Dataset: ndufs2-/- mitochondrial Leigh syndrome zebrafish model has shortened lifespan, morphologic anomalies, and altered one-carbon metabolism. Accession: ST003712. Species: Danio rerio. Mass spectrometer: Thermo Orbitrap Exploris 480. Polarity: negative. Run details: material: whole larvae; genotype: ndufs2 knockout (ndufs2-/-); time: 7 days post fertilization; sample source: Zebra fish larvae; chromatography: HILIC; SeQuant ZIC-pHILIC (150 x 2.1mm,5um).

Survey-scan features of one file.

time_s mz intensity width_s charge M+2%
450 297.244 7.5e5 151 - -
450 460.160 6.4e5 4 - -
450 299.102 4.9e5 11 - -
450 139.040 4.6e5 11 - -
450 110.073 4.4e5 7 - -
452 87.009 1.8e6 9 - -
452 95.014 1.4e6 7 - -
452 145.051 1.4e6 13 - -
452 346.066 1.3e6 9 - -
452 173.046 9.9e5 10 - -
452 209.115 7.5e5 9 - -
452 87.045 7.3e5 9 - -
452 116.036 6.9e5 11 - -
452 136.052 6.6e5 9 - -
452 89.038 4.7e5 19 - -
452 113.055 4.1e5 24 - -
452 96.022 2.7e5 11 - -
452 146.025 2.7e5 66 - -
452 151.422 2.6e5 13 - -
453 109.030 2.1e6 9 - -
453 261.015 1.8e6 7 - -
453 140.012 1.7e6 9 - -
453 85.030 1.4e6 9 - -
453 155.060 1.3e6 10 - -
453 1059.547 1.3e6 24 - -
453 201.041 1.3e6 13 - -
453 125.025 1.1e6 11 - -
453 137.036 1.1e6 10 - -
453 226.777 1.0e6 11 - -
453 141.056 9.0e5 11 - -
453 115.004 8.9e5 10 - -
453 141.020 8.4e5 7 - -
453 202.852 8.4e5 11 - -
453 152.012 7.7e5 7 - -
453 154.060 7.5e5 6 - -
453 199.025 7.2e5 7 - -
453 183.030 7.0e5 14 - -
453 214.014 6.9e5 7 - -
453 83.050 6.2e5 9 - -
453 377.090 6.2e5 11 - -
